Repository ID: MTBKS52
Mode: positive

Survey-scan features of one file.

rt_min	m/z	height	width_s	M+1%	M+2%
14.68	388.148	2.6e1	5	-	-
14.68	755.514	2.5e1	4	-	-
14.68	284.916	2.1e1	5	-	-
14.68	387.145	1.7e1	4	-	-
14.69	547.411	5.2e1	5	-	-
14.69	659.297	4.7e1	4	-	-
14.69	624.329	4.6e1	3	44	-
14.69	601.430	4.1e1	8	-	-
14.69	384.192	3.6e1	5	-	-
14.69	599.422	3.5e1	4	-	-
14.69	691.453	3.5e1	6	-	-
14.69	811.400	3.0e1	3	-	-
14.69	724.387	2.3e1	5	-	-
14.69	1023.473	2.0e1	4	-	-
14.69	480.458	1.9e1	5	-	-
14.69	367.631	1.7e1	3	-	-
14.69	623.329	1.5e1	3	-	-
14.70	547.402	4.1e1	6	-	-
14.70	616.418	3.8e1	7	-	-
14.70	383.697	3.5e1	8	-	-
14.70	740.506	3.4e1	5	-	-
14.70	498.316	2.5e1	5	-	-
14.70	747.408	2.1e1	7	-	-
14.70	765.382	1.6e1	6	-	-
14.70	534.515	1.6e1	7	-	-
14.70	813.377	1.5e1	4	-	-
14.70	647.395	1.4e1	4	-	-
14.71	384.188	3.3e1	7	53	-
14.71	300.988	2.4e1	6	-	-
14.71	804.395	2.1e1	7	-	-
14.71	715.201	1.5e1	5	-	-
14.71	270.099	5.7e1	8	-	-
14.71	431.232	4.2e1	5	-	-
14.71	674.435	2.9e1	5	-	-
14.71	269.180	2.3e1	5	-	-
14.71	616.580	1.6e1	5	-	-
14.71	354.348	1.6e1	6	-	-
14.72	186.986	4.4e1	3	-	-
14.72	566.557	1.9e1	7	-	-
14.73	382.186	2.5e1	3	-	-
14.73	615.423	2.4e1	8	-	-
14.73	385.197	1.6e1	4	-	-
14.73	522.502	1.5e1	5	-	-
14.74	449.269	4.1e1	5	-	-
14.74	337.278	1.4e1	4	-	-
14.75	311.262	6.3e1	4	27	-
14.75	540.456	1.9e1	3	-	-
14.75	494.484	1.5e1	5	-	-
14.76	740.483	1.4e1	5	-	-
14.76	687.143	1.4e1	4	-	-
14.77	541.394	3.7e1	4	-	-
14.77	743.449	3.5e1	6	-	-
14.77	811.392	1.9e1	4	-	-
14.77	625.321	1.8e1	7	-	-
14.77	604.596	1.4e1	4	-	-
14.78	498.510	1.9e1	8	-	-
14.78	969.563	1.5e1	3	-	-
14.78	754.520	1.4e1	3	-	-
14.79	467.284	6.3e1	26	-	-
14.79	691.460	4.6e1	4	-	-
14.79	508.498	2.2e1	5	-	-
14.79	548.525	2.1e1	5	-	-
14.79	454.734	1.7e1	3	-	-
14.79	524.527	1.6e1	5	-	-
14.80	158.967	2.5e1	4	-	-
14.80	526.532	1.9e1	4	-	-
14.80	506.481	1.9e1	8	-	-
14.81	354.341	2.6e1	4	-	-
14.81	538.215	1.9e1	6	-	-
14.81	383.687	1.7e1	4	-	-
14.82	271.104	1.8e1	5	-	-
14.82	592.585	1.8e1	7	-	-
14.82	534.504	1.7e1	4	-	-
14.82	692.452	1.5e1	3	-	-
14.82	646.472	1.5e1	3	-	-
14.82	537.201	2.7e1	5	-	-
14.82	284.919	2.3e1	10	-	-
14.82	520.495	2.0e1	5	-	-
14.82	492.466	1.7e1	8	-	-
14.82	486.301	1.6e1	4	-	-
14.82	528.439	1.5e1	6	-	-
14.82	417.248	1.5e1	7	-	-
14.83	141.962	6.1e1	7	-	-
14.83	868.565	2.0e1	5	-	-
14.83	286.914	1.5e1	5	-	-
14.84	302.982	4.8e1	17	-	-
14.84	454.233	3.8e1	3	-	-
14.84	449.267	3.8e1	4	-	-
14.84	689.490	2.6e1	5	-	-
14.84	245.888	2.4e1	4	-	-
14.84	313.906	2.0e1	4	-	-
14.84	520.484	1.8e1	6	-	-
14.85	352.189	2.2e1	6	-	-
14.85	715.201	1.7e1	4	-	-
14.85	639.155	1.6e1	6	-	-
14.85	606.610	1.6e1	4	-	-
14.86	522.511	2.2e1	7	-	-
14.87	616.434	2.7e1	6	-	-
14.87	158.965	2.7e1	4	-	-
14.87	538.202	2.3e1	9	-	-
14.87	540.211	2.1e1	6	-	-
14.87	580.574	1.8e1	5	-	-
14.87	568.590	1.7e1	7	-	-
14.87	146.987	1.4e1	7	-	-
14.87	186.982	6.3e1	10	-	-
14.87	239.245	1.8e1	14	-	-
14.87	564.550	1.7e1	4	-	-
14.87	540.561	1.6e1	6	-	-
14.88	313.912	2.3e1	3	-	-
14.88	578.569	2.1e1	4	-	-
14.88	128.957	1.4e1	9	-	-
14.89	599.421	4.5e1	7	-	-
14.89	494.475	2.1e1	6	-	-
14.89	532.490	1.8e1	8	-	-
14.89	526.550	1.6e1	5	-	-
14.90	600.428	6.4e1	12	44	23
14.90	601.427	3.8e1	10	39	-
14.90	566.578	2.4e1	4	-	-
14.90	137.967	1.8e1	8	-	-
14.90	504.452	1.6e1	4	-	-
14.90	632.613	1.5e1	4	-	-
14.91	543.217	3.1e1	5	-	-
14.91	270.098	1.8e1	6	-	-
14.91	300.908	1.7e1	4	-	-
14.92	574.537	1.9e1	4	-	-
14.92	506.476	1.7e1	4	-	-
14.93	617.423	2.8e1	5	-	-
14.93	341.941	2.1e1	4	-	-
14.93	241.891	5.3e1	21	-	-
14.93	300.980	2.2e1	3	-	-
14.94	113.017	5.7e1	15	-	-
14.94	300.984	2.9e1	11	-	-
14.94	480.458	1.9e1	6	-	-
14.95	467.278	4.9e1	5	-	-
14.95	465.270	4.6e1	5	-	-
14.95	534.516	2.5e1	10	-	-
14.95	554.577	1.9e1	4	-	-
14.97	145.958	5.1e1	13	-	-
14.97	508.497	2.6e1	7	-	-
14.97	245.884	2.6e1	6	-	-
14.98	543.207	3.1e1	17	-	-
14.98	523.513	1.9e1	7	-	-
14.98	282.913	1.7e1	8	-	-
14.98	156.995	1.4e1	4	-	-
14.98	354.343	3.7e1	5	-	-
14.98	540.216	2.0e1	7	-	-
14.98	156.990	1.8e1	5	-	-
14.98	429.268	1.6e1	3	-	-
14.98	304.979	1.6e1	6	-	-
14.99	546.502	2.0e1	7	-	-
14.99	311.260	1.5e1	4	-	-
15.00	186.980	6.6e1	5	-	-
15.00	263.243	6.3e1	5	-	-
15.00	144.987	4.8e1	10	-	-
15.00	334.175	3.0e1	5	-	-
15.00	580.584	2.6e1	8	-	-
15.00	599.418	2.5e1	3	-	-
15.00	509.491	1.9e1	4	-	-
15.01	505.264	2.6e1	7	-	-
15.01	508.279	2.6e1	8	-	-
15.01	341.169	2.0e1	3	-	-
15.01	616.580	1.9e1	6	-	-
15.02	824.560	3.5e1	6	69	-
15.02	566.574	2.9e1	5	-	-
15.02	830.513	2.7e1	4	-	-
15.02	616.423	2.4e1	6	-	-
15.02	224.998	1.9e1	4	-	-
15.02	380.171	1.8e1	3	-	-
15.03	453.794	2.4e1	12	-	-
15.03	568.587	2.1e1	8	-	-
15.03	737.471	2.1e1	3	-	-
15.03	385.198	1.8e1	4	-	-
15.03	103.961	1.5e1	8	-	-
15.03	311.264	1.5e1	9	-	-
15.04	714.497	3.1e1	3	-	-
15.04	546.517	2.9e1	6	-	-
15.04	435.102	2.5e1	4	-	-
15.04	496.500	2.3e1	4	-	-
15.04	592.586	2.2e1	5	-	-
15.04	609.636	1.5e1	4	-	-
15.04	558.509	1.5e1	6	-	-
15.04	536.520	3.9e1	10	-	-
15.04	551.432	3.2e1	6	-	-
15.05	282.288	6.5e1	5	-	-
15.05	284.921	3.9e1	13	-	-
15.05	101.011	3.0e1	11	-	-
15.05	606.606	2.6e1	3	-	-
15.05	773.533	1.9e1	3	-	-
15.05	286.907	1.8e1	4	-	-
15.07	621.268	3.6e1	6	42	-
15.07	975.562	3.4e1	3	-	-
15.07	137.972	2.3e1	13	-	-
15.07	634.645	2.0e1	4	-	-
15.07	179.000	1.8e1	4	-	-
15.07	507.473	1.5e1	4	-	-
15.07	716.215	1.4e1	5	-	-
15.08	609.279	4.5e1	3	-	-
15.08	508.502	2.7e1	6	-	-
15.08	970.613	2.5e1	6	-	-
15.08	110.522	2.0e1	14	-	-
